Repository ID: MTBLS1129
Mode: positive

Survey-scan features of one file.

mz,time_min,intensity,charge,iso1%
496.854,6.32,1.4e5,-,-
534.294,6.32,1.3e5,1,19
991.668,6.32,1.2e5,1,45
478.330,6.32,9.4e4,1,20
497.854,6.32,8.6e4,-,-
518.555,6.32,8.2e4,1,4
459.250,6.32,8.1e4,1,17
497.963,6.32,6.7e4,-,-
762.977,6.32,5.6e4,2,80
599.439,6.32,3.6e4,1,23
597.282,6.32,3.5e4,1,27
526.301,6.32,3.0e4,2,59
496.973,6.32,2.6e4,-,-
496.343,6.32,4.4e6,1,52
620.435,6.32,3.5e5,1,26
580.292,6.32,2.2e5,-,-
276.654,6.32,5.4e4,2,25
625.394,6.32,5.2e4,1,25
309.625,6.32,4.8e4,2,27
480.310,6.33,1.6e5,1,19
339.291,6.33,8.8e4,1,17
366.337,6.34,8.0e4,1,20
581.367,6.34,6.2e4,1,26
576.409,6.34,4.6e5,1,23
104.108,6.34,9.7e4,1,4
522.355,6.35,2.9e5,1,19
544.337,6.35,6.4e4,1,20
365.135,6.35,4.7e4,1,16
280.657,6.35,3.4e4,2,29
532.386,6.36,4.4e5,1,22
537.341,6.36,9.5e4,1,23
488.357,6.37,3.0e5,1,20
471.330,6.37,2.5e4,-,-
493.312,6.37,1.6e5,1,21
421.233,6.37,4.8e4,1,14
449.289,6.38,1.8e5,1,19
444.332,6.38,1.4e5,1,19
427.306,6.38,3.5e4,-,-
405.261,6.38,2.2e5,1,16
361.235,6.38,1.4e5,1,16
214.918,6.38,3.5e4,-,-
383.278,6.38,2.5e4,1,19
125.987,6.39,1.1e5,1,3
332.332,6.39,5.7e4,1,21
400.343,6.40,5.7e5,1,19
400.547,6.40,2.6e4,1,5
518.257,6.44,2.1e5,1,16
260.133,6.44,3.7e4,2,20
480.310,6.45,3.2e6,1,24
502.292,6.45,3.5e5,1,18
462.298,6.45,2.1e5,1,18
339.291,6.45,1.9e5,1,16
259.634,6.45,1.9e5,2,21
480.531,6.45,1.7e5,1,23
475.212,6.45,1.5e5,-,-
499.285,6.45,9.5e4,2,46
480.705,6.45,6.6e4,-,-
997.553,6.45,4.9e4,1,44
480.817,6.45,4.2e4,1,43
459.246,6.45,2.6e4,-,-
544.337,6.46,1.3e6,1,23
520.307,6.46,7.5e4,2,48
544.576,6.46,5.4e4,1,3
478.276,6.47,7.8e4,2,42
560.312,6.47,7.1e4,1,19
955.544,6.47,3.8e4,1,41
522.359,6.47,4.0e6,1,41
522.589,6.47,2.7e5,1,21
280.657,6.47,2.6e5,2,24
522.771,6.47,1.0e5,1,35
522.888,6.47,6.2e4,-,-
523.885,6.47,3.7e4,-,-
541.329,6.47,3.3e4,2,53
524.007,6.47,2.4e4,-,-
499.801,6.48,5.9e4,2,30
606.307,6.48,4.9e4,1,23
438.301,6.48,3.7e6,1,27
460.281,6.48,3.0e5,1,16
438.511,6.48,2.3e5,1,21
482.362,6.48,2.1e5,1,19
438.678,6.48,1.0e5,1,38
433.204,6.48,9.4e4,1,17
457.270,6.48,7.5e4,2,45
504.344,6.48,6.1e4,1,19
266.284,6.48,6.1e4,1,16
438.786,6.48,5.9e4,-,-
485.265,6.48,4.5e4,1,18
913.531,6.48,3.4e4,1,39
439.796,6.48,2.6e4,-,-
238.630,6.49,1.6e5,2,20
476.247,6.49,1.4e5,1,15
456.220,6.49,2.5e4,-,-
426.359,6.50,5.9e5,1,20
426.569,6.50,2.6e4,-,-
104.108,6.50,6.2e4,1,4
84.961,6.51,6.0e5,-,-
572.368,6.52,2.8e4,1,28
480.310,6.53,5.4e5,-,-
502.290,6.53,4.5e4,-,-
518.257,6.53,3.2e4,-,-
510.354,6.54,2.7e4,1,20
489.281,6.55,2.4e4,1,33
383.206,6.56,1.8e5,1,14
342.336,6.61,4.8e4,1,20
506.327,6.62,3.1e4,1,23
452.373,6.62,2.6e4,1,24
464.315,6.63,1.1e6,1,19
486.293,6.63,7.5e4,1,18
464.531,6.63,5.3e4,1,3
251.636,6.63,4.7e4,2,24
502.262,6.63,4.7e4,1,19
459.219,6.63,4.5e4,1,18
508.377,6.63,5.1e4,1,22
548.371,6.64,9.5e4,1,24
468.310,6.66,7.5e4,1,17
358.369,6.66,9.4e4,1,20
125.987,6.68,1.1e5,-,-
214.918,6.68,2.8e4,-,-
510.354,6.68,1.1e5,1,21
368.352,6.69,2.0e5,1,24
327.252,6.71,7.1e5,1,13
283.227,6.71,2.1e5,-,-
305.269,6.71,5.5e4,1,14
371.275,6.71,5.1e4,1,15
349.295,6.71,2.7e4,-,-
464.315,6.73,5.9e5,1,19
486.294,6.73,4.1e4,1,21
464.531,6.73,2.8e4,-,-
452.313,6.73,8.7e4,1,17
490.329,6.80,3.7e4,1,20
452.313,6.85,1.8e5,1,17
360.363,6.87,3.0e4,1,22
482.326,6.88,1.6e5,1,18
341.307,6.88,9.7e4,1,18
428.373,6.89,4.7e5,1,22
504.306,6.89,2.5e4,1,20
546.353,6.90,3.1e4,1,22
524.372,6.91,1.8e5,1,21
454.387,6.94,6.3e4,1,25
425.215,7.00,9.7e4,1,16
84.961,7.01,5.3e5,-,-
725.554,7.02,6.4e4,1,37
782.564,7.02,3.5e4,1,35
566.275,7.02,3.0e4,1,26
520.271,7.03,1.5e5,1,18
538.243,7.03,3.5e4,1,24
482.326,7.03,3.5e6,1,30
504.307,7.03,5.9e5,1,18
464.315,7.03,3.6e5,1,19
341.307,7.03,2.7e5,1,17
482.548,7.03,2.2e5,1,24
260.641,7.03,1.6e5,2,23
501.298,7.03,1.1e5,2,47
482.721,7.03,8.3e4,-,-
477.230,7.03,7.2e4,1,15
482.834,7.03,5.8e4,1,42
963.637,7.03,3.9e4,1,43
461.265,7.03,3.4e4,1,19
310.310,7.03,3.1e4,1,19
522.322,7.05,9.9e4,2,54
524.372,7.06,3.6e6,1,42
546.353,7.06,1.8e6,1,22
524.606,7.06,2.5e5,1,23
562.328,7.06,1.0e5,1,21
524.788,7.06,9.6e4,1,34
546.592,7.06,8.0e4,1,7
487.278,7.06,6.9e4,-,-
524.902,7.06,6.4e4,-,-
525.902,7.06,3.6e4,-,-
506.359,7.06,3.4e4,1,24
281.666,7.06,2.1e5,2,25
543.344,7.06,5.1e4,2,51
608.324,7.07,6.4e4,1,25
104.108,7.08,9.0e4,1,5
508.341,7.13,2.1e5,1,20
530.321,7.13,2.6e4,1,20
550.388,7.15,2.8e5,1,23
572.368,7.15,5.1e4,1,20
526.314,7.20,1.0e5,1,21
341.178,7.21,3.7e4,1,17
303.231,7.22,8.2e4,1,20
725.554,7.22,9.9e4,1,32
782.565,7.22,4.5e4,1,37
735.417,7.22,2.8e4,1,37
466.331,7.23,3.2e6,1,28
488.312,7.23,4.8e5,1,16
466.549,7.23,2.1e5,1,18
252.643,7.23,9.6e4,2,23
504.280,7.23,8.7e4,1,20
466.721,7.23,8.4e4,1,32
485.301,7.23,5.7e4,2,47
294.315,7.23,5.6e4,1,18
466.832,7.23,4.9e4,-,-
461.234,7.23,4.1e4,1,17
445.268,7.23,2.5e4,1,19
522.248,7.24,2.9e4,1,26
532.382,7.25,6.5e4,1,21
508.373,7.25,2.8e4,1,24
510.391,7.26,6.0e4,1,21
456.404,7.29,5.2e4,1,25
492.345,7.32,1.7e5,1,19
492.345,7.43,1.0e5,1,19
329.249,7.47,5.2e5,1,19
367.194,7.47,1.6e5,1,16
385.167,7.47,6.4e4,1,20
373.210,7.47,5.0e4,1,19
725.554,7.47,4.3e4,-,-
311.237,7.47,3.3e4,1,19
84.961,7.51,5.2e5,-,-
237.222,7.54,3.6e4,-,-
735.398,7.56,7.3e5,1,35
742.501,7.56,6.1e5,1,36
719.426,7.56,3.9e6,1,68
714.468,7.56,7.5e5,1,42
473.193,7.56,4.9e5,1,20
719.696,7.56,2.8e5,1,27
307.131,7.56,1.5e5,1,13
719.802,7.56,1.1e5,-,-
719.910,7.56,1.0e5,1,30
720.042,7.56,6.8e4,1,56
714.737,7.56,3.6e4,1,10
455.181,7.56,2.7e4,1,22
368.199,7.56,2.6e4,2,44
717.409,7.58,5.7e5,1,33
287.236,7.58,1.1e5,1,18
741.403,7.58,4.9e4,-,-
305.248,7.59,1.4e6,1,16
703.572,7.59,1.5e5,1,31
343.195,7.59,1.3e5,1,16
361.166,7.59,1.2e5,1,20
269.227,7.59,3.9e4,-,-
733.380,7.59,3.3e4,1,38
305.562,7.59,2.5e4,-,-
349.211,7.59,5.9e4,1,17
270.279,7.60,3.3e4,-,-
480.344,7.60,2.5e4,1,23
331.264,7.66,1.1e5,1,20
368.426,7.66,5.5e4,1,22
725.554,7.69,3.7e5,-,-
263.237,7.69,2.6e5,1,16
782.565,7.69,2.6e5,1,35
337.169,7.69,1.7e5,1,16
752.521,7.69,1.3e5,1,33
832.579,7.69,1.2e5,1,40
726.536,7.69,8.9e4,-,-
778.534,7.69,8.3e4,1,35
780.550,7.69,6.9e4,1,33
245.227,7.69,6.7e4,1,16
808.582,7.69,6.7e4,1,35
804.549,7.69,5.2e4,1,34
727.566,7.69,3.4e4,1,29
806.563,7.69,3.2e4,1,28
319.196,7.69,2.9e4,1,16
198.185,7.74,5.7e4,-,-
313.272,7.74,4.3e4,1,17
510.354,7.79,4.6e4,1,21
282.222,7.80,1.2e5,1,18
574.383,7.80,2.6e4,1,24
552.401,7.81,5.4e4,1,23
90.508,7.82,3.1e4,-,-
339.289,7.83,3.5e4,1,20
536.370,7.83,3.1e4,-,-
307.264,7.85,2.8e4,1,20
141.984,7.89,3.4e4,1,15
473.264,7.92,9.2e4,-,-
433.270,7.92,6.1e4,1,19
139.988,7.92,9.8e4,-,-
488.357,7.97,3.1e4,1,24
494.363,7.98,5.7e5,1,19
516.344,7.98,1.6e5,1,21
538.328,7.98,2.8e4,1,21
697.523,8.01,1.1e5,1,33
675.542,8.01,1.1e5,1,31
520.374,8.02,1.1e5,1,22
760.581,8.02,8.6e4,1,35
730.538,8.02,7.4e4,1,32
542.357,8.02,3.8e4,1,21
758.565,8.02,3.0e4,-,-
788.615,8.02,2.9e4,1,38
406.328,8.03,1.2e5,1,20
338.342,8.03,7.8e4,1,18
701.558,8.14,3.4e4,1,42
405.261,8.14,2.7e4,-,-
782.565,8.15,3.6e5,1,36
725.554,8.15,3.3e5,1,21
804.549,8.15,3.2e5,1,37
778.534,8.15,2.7e5,1,35
752.521,8.15,1.8e5,1,33
810.596,8.15,1.6e5,1,34
832.579,8.15,1.5e5,1,37
723.539,8.15,1.3e5,1,39
828.550,8.15,1.2e5,1,40
756.551,8.15,1.1e5,1,32
780.550,8.15,1.1e5,1,30
806.564,8.15,1.1e5,1,27
495.245,8.15,5.3e4,1,18
493.312,8.15,3.9e4,1,19
537.338,8.15,3.2e4,1,26
854.566,8.15,3.0e4,1,41
768.567,8.15,2.7e4,1,29
581.365,8.15,2.5e4,1,27
830.560,8.15,4.3e4,-,-
449.286,8.16,3.5e4,1,21
196.171,8.20,1.9e5,1,10
310.309,8.21,7.4e4,1,16
284.295,8.22,2.8e4,1,17
451.316,8.23,2.5e4,1,20
830.566,8.44,4.4e4,-,-
808.582,8.44,8.7e4,-,-
809.586,8.47,3.5e4,-,-
644.507,8.50,2.5e4,1,34
561.412,8.52,3.3e4,1,27
605.436,8.52,2.6e4,1,31
600.482,8.52,2.5e4,1,30
804.549,8.56,9.5e4,1,41
782.567,8.56,1.9e5,1,41
413.266,8.60,4.6e5,1,19
391.283,8.60,7.1e4,1,20
338.342,8.75,8.0e5,1,17
732.551,8.89,3.2e4,1,36
758.567,9.02,4.2e4,-,-
304.304,9.50,2.8e4,-,-
553.390,9.56,1.7e5,1,26
531.409,9.56,7.7e4,1,29
429.372,10.22,3.3e4,-,-
144.982,10.48,3.7e4,-,-
118.122,10.53,4.9e4,1,6
196.168,10.57,5.9e4,-,-
144.982,10.58,1.6e6,1,4
103.956,10.58,8.9e5,1,1
493.312,10.58,6.9e4,1,21
537.340,10.58,6.8e4,1,24
581.367,10.58,6.0e4,1,25
449.287,10.58,5.1e4,1,19
625.392,10.58,3.9e4,1,27
413.266,10.58,3.7e4,1,21
405.261,10.58,3.4e4,1,20
147.103,10.58,3.2e4,-,-
124.088,10.59,1.8e5,-,-
226.952,10.59,3.7e4,-,-
876.570,10.59,2.3e5,1,36
850.556,10.59,2.2e5,1,33
848.542,10.59,1.8e5,1,33
824.550,10.59,1.2e5,1,28
878.580,10.59,1.0e5,-,-
822.530,10.59,8.1e4,1,33
247.167,10.59,7.5e4,-,-
798.541,10.59,7.1e4,-,-
900.571,10.59,6.1e4,-,-
874.554,10.59,6.0e4,1,36
740.554,10.59,5.6e4,-,-
230.138,10.59,4.6e4,-,-
349.182,10.59,3.7e4,1,11
828.550,10.59,3.6e4,1,28
802.538,10.59,3.5e4,-,-
261.130,10.59,2.5e4,-,-
808.582,10.60,1.2e6,1,35
782.565,10.60,9.4e5,1,35
725.554,10.60,8.2e5,1,37
780.551,10.60,8.2e5,1,36
806.568,10.60,4.7e5,1,36
832.583,10.60,3.7e5,1,33
754.537,10.60,3.5e5,1,32
139.987,10.60,2.6e5,-,-
756.551,10.60,2.4e5,1,29
804.552,10.60,9.7e4,1,35
141.982,10.60,9.1e4,1,8
766.568,10.60,8.8e4,1,33
790.563,10.60,4.9e4,1,45
816.582,10.60,3.2e4,1,33
830.565,10.60,3.0e4,1,27
818.598,10.60,2.5e4,1,30
810.596,10.60,9.4e5,1,31
214.918,10.60,1.8e5,-,-
768.573,10.60,1.8e5,1,29
742.553,10.60,3.4e4,-,-
239.966,10.60,3.2e4,-,-
760.866,10.60,3.1e4,-,-
344.873,10.60,3.0e4,-,-
703.845,10.60,2.6e4,-,-
758.567,10.61,1.9e6,1,34
760.586,10.61,1.6e6,1,32
786.600,10.61,1.6e6,1,33
703.577,10.61,1.3e6,1,36
784.581,10.61,8.7e5,1,33
788.615,10.61,6.9e5,1,31
732.555,10.61,6.8e5,1,35
734.566,10.61,3.3e5,1,26
813.681,10.61,2.5e5,1,38
746.588,10.61,1.9e5,1,32
371.264,10.61,1.8e5,2,37
744.582,10.61,1.4e5,1,39
478.328,10.61,1.2e5,1,21
724.524,10.61,1.1e5,-,-
718.572,10.61,1.0e5,1,35
794.600,10.61,9.8e4,1,30
399.768,10.61,9.3e4,2,40
398.762,10.61,8.9e4,2,44
255.942,10.61,8.2e4,-,-
412.776,10.61,8.1e4,2,41
